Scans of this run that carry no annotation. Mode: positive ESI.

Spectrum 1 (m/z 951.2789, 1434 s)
429.1324	275
541.1336	255
698.2733	472
774.5654	348
777.5077	543
863.8290	257
866.7557	278
891.4661	458
897.5801	999
915.5970	303

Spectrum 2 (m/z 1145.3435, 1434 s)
280.9661	341
341.9769	369
355.0740	999
371.1462	437
373.2577	253
430.1913	266
445.0252	635
446.2305	267
447.1425	341
519.1083	259

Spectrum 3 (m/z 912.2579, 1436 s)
149.0445	667
221.0843	604
223.0809	634
343.0145	975
356.0704	487
357.0669	999
358.0667	529
359.0662	547
896.1846	738
897.1847	585

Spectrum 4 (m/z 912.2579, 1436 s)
342.9460	345
356.0052	275
357.0185	609
358.0151	430
359.0380	407
430.0219	397
431.0324	999
432.0218	908
433.0026	886
434.0195	366

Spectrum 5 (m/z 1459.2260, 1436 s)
1233.9470	160
1247.9225	397
1262.0094	127
1321.9772	321
1335.0294	176
1335.9996	999
1352.0647	287
1410.0953	266
1423.4532	112
1424.1755	160

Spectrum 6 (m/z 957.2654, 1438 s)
418.1125	192
837.8348	335
838.7740	327
839.9903	165
881.6797	176
897.4784	594
910.6508	999
911.6941	562
938.6111	398
939.7585	569

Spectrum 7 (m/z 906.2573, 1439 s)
149.0446	374
221.0841	703
225.0425	280
281.0509	541
299.0609	239
341.0173	855
355.0692	999
359.0281	389
415.0357	211
429.0881	328

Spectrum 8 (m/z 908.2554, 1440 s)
149.0446	512
221.0838	999
281.0503	627
341.0171	937
342.0182	391
343.0149	472
355.0691	961
356.0697	406
357.0672	528
359.0277	456

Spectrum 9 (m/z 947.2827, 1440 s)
232.8806	421
648.4783	647
889.4969	603
902.4670	537
908.5369	801
911.6554	944
913.9517	456
930.7172	894
932.1642	999
934.8999	757

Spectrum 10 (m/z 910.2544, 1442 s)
149.0446	503
221.0841	999
223.0810	448
281.0516	433
341.0181	587
342.0175	464
343.0154	821
355.0688	647
356.0695	521
357.0670	768

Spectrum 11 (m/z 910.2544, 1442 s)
342.0720	212
343.0516	368
355.1008	362
356.0754	320
356.9988	594
429.0663	407
430.0629	597
431.0165	999
432.0366	386
433.0858	366

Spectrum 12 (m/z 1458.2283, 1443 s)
1158.9153	100
1232.8945	203
1246.8751	390
1261.0388	155
1320.9744	495
1334.9537	999
1351.0339	178
1409.0021	475
1423.2264	83
1424.9645	130

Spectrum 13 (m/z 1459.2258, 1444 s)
950.8833	196
952.9536	133
1160.9192	210
1247.0417	218
1322.8986	518
1336.9373	999
1410.9391	609
1423.9390	153
1424.9047	637
1426.8895	216

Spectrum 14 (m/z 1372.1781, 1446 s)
1176.8546	59
1249.1276	53
1249.9469	63
1250.8781	254
1338.8162	999
1339.4818	36
1354.7856	90

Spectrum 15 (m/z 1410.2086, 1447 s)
1066.9110	162
1234.7823	135
1248.3127	114
1249.0554	172
1323.1423	999
1326.1434	140
1350.6084	128
1353.0079	346
1392.8021	127
1410.1908	785

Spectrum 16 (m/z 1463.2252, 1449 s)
1164.0363	173
1238.0920	362
1250.9282	380
1325.2668	229
1326.0928	700
1339.9880	942
1341.9347	181
1404.0675	617
1414.0347	999
1428.2141	339

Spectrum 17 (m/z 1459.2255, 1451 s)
1233.9315	165
1247.9121	339
1321.8855	456
1334.9912	179
1336.0087	999
1352.1180	227
1409.4473	102
1410.0581	316
1423.9381	338
1426.0514	108

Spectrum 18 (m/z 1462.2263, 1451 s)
1163.0864	352
1177.2288	280
1250.0780	213
1251.0359	999
1324.4176	300
1325.1339	443
1338.9077	484
1413.1040	558
1427.1018	802
1429.1678	284

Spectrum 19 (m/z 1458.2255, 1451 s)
1158.8691	107
1232.9377	273
1246.8118	285
1320.9116	381
1334.9203	999
1350.8434	183
1408.9011	312
1422.2239	88
1422.9865	404
1424.9756	95

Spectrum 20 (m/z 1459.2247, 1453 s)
1234.9408	298
1235.9576	468
1250.0553	570
1323.0957	258
1324.0292	999
1337.8740	675
1411.9574	848
1425.4521	209
1426.0975	724
1427.9725	404

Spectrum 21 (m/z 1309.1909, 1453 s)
1100.9862	111
1115.0765	85
1188.3385	85
1189.0828	338
1276.4681	213
1277.0966	999
1277.7955	42
1293.1816	69

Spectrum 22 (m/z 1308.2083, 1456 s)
1024.9761	45
1098.9053	138
1112.9121	67
1186.9066	402
1274.9280	999
1275.7236	32
1290.9808	147

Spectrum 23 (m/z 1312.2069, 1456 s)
1102.9835	100
1117.0841	50
1189.0917	38
1190.1155	95
1191.0159	294
1278.9668	999
1295.1404	128

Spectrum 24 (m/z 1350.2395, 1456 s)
359.2874	519
925.0247	999
1127.3975	792
1175.0515	620
1265.4883	900
1266.1094	913
1291.4863	627
1295.5225	372
1301.8665	938
1334.7780	370

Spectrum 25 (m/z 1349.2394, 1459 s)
951.6259	471
965.1353	902
1022.8049	472
1209.4703	431
1261.0248	687
1288.8173	713
1299.0398	573
1313.4550	525
1330.8065	495
1331.8091	999

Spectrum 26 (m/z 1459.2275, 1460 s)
1234.0627	171
1248.0210	376
1321.9178	461
1335.2158	229
1336.0823	999
1351.0782	109
1352.0571	365
1409.9469	292
1424.1805	408
1426.0109	96

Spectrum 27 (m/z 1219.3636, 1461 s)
267.0271	390
281.1445	397
355.1306	467
356.0981	798
371.1070	999
372.0630	390
429.0960	616
430.0866	354
444.9756	521
447.1832	337

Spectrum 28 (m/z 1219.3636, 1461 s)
325.1172	578
341.0156	319
342.1262	243
355.1523	999
371.1656	778
372.2262	254
429.1163	554
430.2078	378
445.2146	518
1201.3073	337

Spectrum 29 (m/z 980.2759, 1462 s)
147.0655	275
149.0447	545
221.0842	839
225.0427	380
281.0509	999
299.0613	488
341.0175	943
355.0695	788
359.0282	466
415.0362	394

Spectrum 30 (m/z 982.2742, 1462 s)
149.0445	734
221.0842	989
225.0426	467
281.0508	999
282.0512	356
299.0612	549
341.0173	792
343.0154	379
355.0692	670
359.0285	422

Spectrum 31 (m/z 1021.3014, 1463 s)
751.2941	142
960.7025	360
963.5652	385
982.6547	134
985.5242	184
986.1533	248
1002.8361	999
1003.5984	465
1004.6238	142

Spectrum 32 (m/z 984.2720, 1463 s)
149.0446	878
221.0839	999
281.0507	923
283.0479	759
299.0608	532
341.0173	699
342.0176	494
343.0149	778
355.0698	570
357.0670	655

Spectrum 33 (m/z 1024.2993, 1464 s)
668.7883	282
772.3663	353
891.3492	736
936.9315	505
939.4808	959
985.6043	999
994.8752	283

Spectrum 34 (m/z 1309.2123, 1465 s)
1101.0470	170
1114.3153	43
1115.1017	124
1188.3621	179
1189.1736	477
1202.4686	47
1203.1454	64
1277.0299	999
1292.3700	145
1293.0972	410

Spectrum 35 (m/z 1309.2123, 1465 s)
1025.8716	50
1099.8014	145
1113.9718	104
1187.8336	521
1275.9686	999
1291.9364	354

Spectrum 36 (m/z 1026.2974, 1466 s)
355.0682	559
912.4711	484
923.4003	637
938.0121	593
968.3290	555
988.6735	999
995.6378	680
1008.0255	600
1009.2217	790
1013.1836	740

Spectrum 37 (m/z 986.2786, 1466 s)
281.0067	544
283.0386	864
357.0225	600
430.0703	505
431.0564	999
432.0593	797
433.0393	758
505.0850	668
506.1118	636
507.0696	808

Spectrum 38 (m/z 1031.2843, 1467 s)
900.5233	109
926.9361	158
929.1110	223
942.5549	257
943.5289	612
967.2944	170
972.4510	184
983.7927	999
999.7857	546
1014.7072	640

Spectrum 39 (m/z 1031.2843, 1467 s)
415.8922	591
655.4728	258
755.5286	266
805.6542	282
913.5318	286
940.8597	332
992.8712	256
995.6754	418
1012.4935	603
1013.8488	999

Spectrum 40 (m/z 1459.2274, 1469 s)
1147.1708	123
1161.0161	120
1189.2766	83
1235.0295	78
1249.0582	410
1323.0317	108
1336.9734	999
1338.1898	105
1425.1584	387
1427.2429	221

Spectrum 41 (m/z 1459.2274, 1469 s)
1234.0469	167
1247.9528	350
1262.0129	157
1321.8732	283
1335.2051	231
1336.0564	999
1351.5305	94
1352.1765	144
1410.1642	248
1424.0684	483

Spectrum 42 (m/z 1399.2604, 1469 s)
1100.8485	102
1174.9144	179
1189.0049	274
1262.9293	227
1276.3149	238
1277.0217	999
1292.9218	300
1350.8726	248
1365.0645	168
1367.1469	84

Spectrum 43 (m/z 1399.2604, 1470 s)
1100.0662	124
1174.0782	160
1187.2037	86
1188.0604	364
1261.9900	209
1275.2538	245
1276.1130	999
1292.0939	281
1350.1954	173
1364.0637	221

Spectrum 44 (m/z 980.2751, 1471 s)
147.0654	263
149.0446	518
221.0840	784
225.0427	367
281.0508	999
299.0613	467
341.0174	872
355.0693	732
359.0282	413
415.0363	377

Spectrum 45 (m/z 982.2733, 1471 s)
147.0652	311
149.0446	671
221.0837	999
225.0419	419
281.0511	864
299.0612	477
341.0169	702
355.0695	605
357.0666	297
359.0270	350

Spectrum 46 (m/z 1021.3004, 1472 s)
537.0373	347
815.3839	191
876.7413	338
903.5237	381
906.5201	531
960.7948	999
963.4333	293
975.9413	163
1002.7479	448
1011.4427	336

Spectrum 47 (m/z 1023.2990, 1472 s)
921.9904	431
942.4645	718
960.8970	436
963.6112	558
965.6609	373
982.8326	619
987.7881	282
996.0010	999
1002.7515	801

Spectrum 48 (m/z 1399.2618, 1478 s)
1100.9200	169
1174.8657	71
1188.8727	410
1262.8477	137
1276.3167	362
1276.9891	999
1292.3179	62
1293.0901	423
1350.9009	132
1364.9669	265

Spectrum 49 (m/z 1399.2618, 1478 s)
1099.8038	78
1173.8816	153
1187.9337	291
1261.9609	80
1274.8496	135
1276.0190	999
1292.0751	293
1349.8870	123
1364.0801	173
1366.0385	74

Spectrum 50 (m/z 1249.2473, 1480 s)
966.9505	44
1040.1364	47
1041.0839	114
1054.5029	55
1055.2394	99
1128.1650	78
1129.0077	393
1143.1683	99
1217.0098	999
1233.0138	196

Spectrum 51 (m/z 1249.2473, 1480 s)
966.0374	73
1039.9999	185
1053.0125	41
1054.0957	102
1127.1941	79
1128.0183	385
1142.0454	118
1215.3984	206
1216.1804	999
1232.0334	147

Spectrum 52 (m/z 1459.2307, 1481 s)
1160.1697	57
1247.9537	193
1261.8812	131
1327.0254	49
1335.0891	176
1336.1021	999
1352.1453	398
1409.1748	50
1410.0844	94
1424.1705	127

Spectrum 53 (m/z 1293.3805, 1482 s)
325.1310	244
341.0831	765
355.1201	999
356.2418	267
371.1191	449
429.1817	531
430.2242	225
445.1938	538
446.3342	346
447.2038	231

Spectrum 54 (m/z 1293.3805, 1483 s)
281.1832	213
340.9381	566
354.9771	999
356.0458	519
371.0688	548
372.1133	366
429.0814	911
445.1098	697
446.0079	680
520.1746	247

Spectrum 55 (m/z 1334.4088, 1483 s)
965.0299	234
1085.1204	306
1135.5945	184
1158.9772	353
1172.8955	191
1246.9697	999
1250.8787	157
1264.9888	296
1316.8123	296
1326.9274	553

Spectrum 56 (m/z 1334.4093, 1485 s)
886.5273	999
1062.8695	673
1142.5354	822
1164.1348	504
1220.1240	591
1249.1671	784
1275.7046	991
1287.6272	831
1293.2740	440
1315.8771	604

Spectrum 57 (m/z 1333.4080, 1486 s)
1229.1403	301
1248.8080	216
1274.4481	279
1275.8134	258
1287.6536	220
1296.8167	215
1303.3009	214
1314.7573	999
1315.6737	763
1324.9346	221

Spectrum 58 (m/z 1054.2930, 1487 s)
149.0447	642
221.0842	999
225.0426	462
281.0509	968
299.0613	457
341.0174	696
342.0180	336
355.0695	987
356.0701	498
359.0282	320

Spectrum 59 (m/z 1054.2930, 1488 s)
147.0654	250
149.0446	478
221.0840	847
225.0425	374
281.0507	902
299.0611	430
341.0173	683
355.0692	999
359.0280	340
415.0359	342

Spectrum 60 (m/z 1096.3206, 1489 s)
280.9115	212
965.6016	199
1011.7297	586
1012.4704	193
1038.1716	375
1059.4065	226
1062.0226	245
1074.6613	353
1078.4960	999
1079.6166	313

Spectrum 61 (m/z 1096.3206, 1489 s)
414.0938	179
904.0938	229
982.9277	174
1011.4415	246
1035.9221	333
1049.2263	375
1075.9036	365
1076.9294	177
1078.2194	999
1078.9043	570

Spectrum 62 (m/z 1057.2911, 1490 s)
149.0445	759
221.0840	999
225.0425	407
281.0504	932
282.0503	472
299.0612	428
341.0170	482
355.0687	794
356.0701	644
357.0668	441

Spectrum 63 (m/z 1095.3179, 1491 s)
639.5414	279
955.7082	473
1037.8917	378
1051.2653	239
1057.3927	641
1061.1306	331
1074.5653	854
1075.6334	999
1077.3353	995
1080.5938	325

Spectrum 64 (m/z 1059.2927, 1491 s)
149.0446	822
221.0840	999
222.0847	484
281.0507	757
282.0512	547
283.0480	617
343.0152	507
355.0693	608
356.0699	551
357.0672	842

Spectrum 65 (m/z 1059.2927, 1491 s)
281.0345	387
282.0411	326
283.0517	430
355.0749	629
356.0655	649
357.0477	999
358.0504	514
431.0568	448
432.0600	339
505.0920	333

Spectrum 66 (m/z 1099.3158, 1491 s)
417.1884	572
631.6637	999
669.3026	431
803.0259	374
1074.7137	361
1076.7986	656
1079.0511	687
1090.6335	260

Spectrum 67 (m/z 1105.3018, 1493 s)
645.1545	609
1016.6557	999
1028.8279	410
1043.5380	471
1045.6195	699
1048.4113	420
1074.8820	707
1075.8743	879
1076.7378	449
1089.5627	450

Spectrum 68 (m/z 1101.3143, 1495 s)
267.0409	490
281.0760	999
768.8550	391
879.0555	626
923.7869	647
994.4378	408
1054.4353	500
1065.5865	789
1074.7002	615
1082.3177	502

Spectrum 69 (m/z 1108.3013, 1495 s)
859.1370	164
992.8510	103
1008.2255	215
1048.7526	201
1049.4475	173
1072.3923	257
1074.9130	999
1075.8687	251
1076.7483	99
1090.2964	353

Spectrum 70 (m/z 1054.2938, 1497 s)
147.0654	366
149.0446	743
221.0840	994
225.0426	457
281.0509	999
299.0613	480
341.0176	743
355.0694	972
356.0696	511
415.0346	389

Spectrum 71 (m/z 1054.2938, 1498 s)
149.0446	486
221.0840	896
225.0424	369
266.9985	252
281.0508	999
299.0611	415
341.0172	640
355.0692	920
359.0279	325
415.0358	312

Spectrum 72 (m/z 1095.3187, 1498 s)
430.1087	523
595.5471	122
988.3879	165
1025.6267	542
1050.5742	234
1052.3895	395
1061.5492	179
1079.5369	999
1088.3094	306

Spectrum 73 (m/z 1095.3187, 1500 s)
677.8564	222
910.7684	282
1006.6111	182
1011.6895	273
1035.5277	251
1038.4353	293
1046.8453	464
1075.6719	999
1077.0723	710
1077.9705	603

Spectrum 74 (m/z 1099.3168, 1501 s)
1011.1221	425
1040.9576	361
1047.5608	477
1053.6282	444
1062.5868	999
1069.4388	545
1075.7886	613
1076.8020	496
1079.9664	357
1081.5763	561

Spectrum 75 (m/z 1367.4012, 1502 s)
325.0409	326
341.0760	458
342.1346	277
355.0383	999
356.2470	326
357.0091	433
371.0919	580
429.0831	675
445.1468	563
446.9994	297

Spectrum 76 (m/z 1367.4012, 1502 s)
281.0004	229
325.0057	277
340.9799	450
354.9515	999
355.9385	322
371.1234	522
429.0380	396
430.0346	260
445.0777	565
445.9608	251

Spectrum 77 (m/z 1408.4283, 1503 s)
975.8842	208
1247.0221	736
1266.3896	276
1289.3108	241
1318.9716	333
1321.1470	878
1324.8773	279
1357.0659	306
1391.8212	999
1392.8838	249

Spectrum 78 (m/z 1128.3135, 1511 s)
149.0447	631
221.0841	999
225.0427	507
281.0509	886
299.0613	440
341.0175	855
342.0180	359
355.0695	865
356.0702	390
359.0283	423

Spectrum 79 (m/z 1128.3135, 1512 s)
149.0446	554
221.0841	999
225.0427	488
281.0508	941
285.0093	308
299.0612	420
341.0173	930
355.0694	963
359.0282	441
415.0363	307

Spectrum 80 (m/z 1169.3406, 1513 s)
837.2792	772
867.4703	132
939.8860	203
1054.2906	149
1109.5808	132
1110.6029	295
1120.7555	310
1123.5289	317
1152.5181	999
1154.0995	138

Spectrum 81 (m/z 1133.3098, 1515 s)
149.0446	737
221.0839	999
225.0426	529
281.0507	657
283.0478	542
341.0170	493
343.0151	564
355.0691	483
356.0698	462
357.0673	584

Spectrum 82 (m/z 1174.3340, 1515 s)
355.1104	862
878.1397	469
891.4727	999
1027.5602	493
1114.4548	994
1115.3922	511
1127.3895	702
1128.4711	462
1147.1377	850
1162.5911	784

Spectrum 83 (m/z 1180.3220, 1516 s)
1064.6772	277
1133.5596	418
1145.5206	287
1147.2095	471
1149.7666	414
1150.3876	647
1153.1708	584
1160.0442	852
1162.9777	999
1163.8893	443

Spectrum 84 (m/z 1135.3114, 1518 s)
343.0631	498
355.0911	598
356.0870	598
357.0438	939
358.0581	658
359.0635	429
430.1686	645
431.0483	999
432.0563	823
433.2083	588

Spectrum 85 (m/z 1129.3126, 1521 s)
149.0447	589
207.0319	337
221.0841	999
225.0425	439
281.0505	943
299.0613	454
341.0171	731
355.0697	811
356.0700	362
359.0285	357

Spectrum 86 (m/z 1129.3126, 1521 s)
149.0444	618
221.0841	999
225.0425	506
266.9991	302
281.0509	885
299.0609	414
341.0174	763
355.0691	750
356.0694	331
359.0281	395

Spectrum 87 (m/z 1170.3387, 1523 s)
458.2496	216
919.8649	999
1081.5743	422
1111.3436	302
1111.9764	411
1113.7335	352
1137.2865	203
1139.1085	422
1152.5947	296
1161.5748	318

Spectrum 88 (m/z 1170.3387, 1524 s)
717.4595	314
1013.4922	550
1110.7261	412
1117.0852	850
1122.5703	569
1124.4403	892
1134.5819	999
1139.4232	600
1144.3905	449
1151.8109	775

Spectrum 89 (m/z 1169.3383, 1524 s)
1053.8290	501
1083.7778	163
1108.9124	405
1118.7660	281
1123.3684	263
1128.2277	190
1132.4158	999
1134.5205	368
1151.6949	758
1162.3353	142

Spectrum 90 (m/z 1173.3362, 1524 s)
876.8224	355
921.9305	999
950.8736	702
1125.6134	808
1126.4575	676
1129.6567	454
1134.1582	353
1144.5693	639
1155.0411	473
1155.9170	568

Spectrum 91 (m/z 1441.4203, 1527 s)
340.9647	629
354.9976	911
356.9742	358
371.0158	795
428.9568	517
447.0970	455
1246.8428	800
1353.9070	999
1357.6523	342
1423.0530	506

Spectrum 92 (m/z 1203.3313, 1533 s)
147.0650	386
149.0446	694
221.0840	999
225.0422	569
266.9988	304
281.0507	923
299.0602	492
341.0170	733
355.0693	583
359.0285	414

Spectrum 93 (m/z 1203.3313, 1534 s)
149.0446	613
207.0316	338
221.0841	990
225.0424	521
281.0508	999
299.0615	408
341.0173	883
355.0695	710
356.0703	300
359.0279	417

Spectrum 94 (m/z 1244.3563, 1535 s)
281.0195	242
969.8532	604
1160.5240	999
1191.4657	158
1207.6995	415
1211.2953	202
1219.2638	154
1227.0966	487

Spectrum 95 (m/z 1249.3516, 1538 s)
355.2151	999
401.0423	180
1160.3124	443
1190.5402	403
1193.3627	584
1194.9181	413
1205.1272	246
1209.0364	211
1230.8805	217
1243.4294	278

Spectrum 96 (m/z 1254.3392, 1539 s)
806.9397	418
1122.8652	567
1169.3716	354
1194.5975	246
1196.8553	782
1209.8250	515
1212.8727	814
1235.7793	858
1236.6116	703
1238.8998	999

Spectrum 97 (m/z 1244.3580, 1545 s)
735.6974	215
755.4578	308
1112.5431	325
1193.2805	507
1198.0494	223
1206.7915	465
1210.4260	412
1223.8953	999
1227.0376	815
1227.8125	733

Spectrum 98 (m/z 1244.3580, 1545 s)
1111.9419	125
1183.8552	290
1187.2977	380
1188.3052	150
1200.1366	139
1213.9709	372
1226.0549	999
1226.7506	502
1227.7109	155
1229.0227	104

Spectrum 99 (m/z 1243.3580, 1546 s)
404.4150	87
1065.3580	197
1111.5654	160
1127.1359	118
1185.3950	71
1192.6764	115
1203.1556	103
1214.7926	72
1224.9373	903
1225.9958	999

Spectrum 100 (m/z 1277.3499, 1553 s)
149.0447	584
207.0321	319
221.0841	999
225.0426	514
281.0510	967
285.0099	294
299.0606	440
341.0173	660
355.0696	668
356.0690	270

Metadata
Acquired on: LTQ Velos ETD
Run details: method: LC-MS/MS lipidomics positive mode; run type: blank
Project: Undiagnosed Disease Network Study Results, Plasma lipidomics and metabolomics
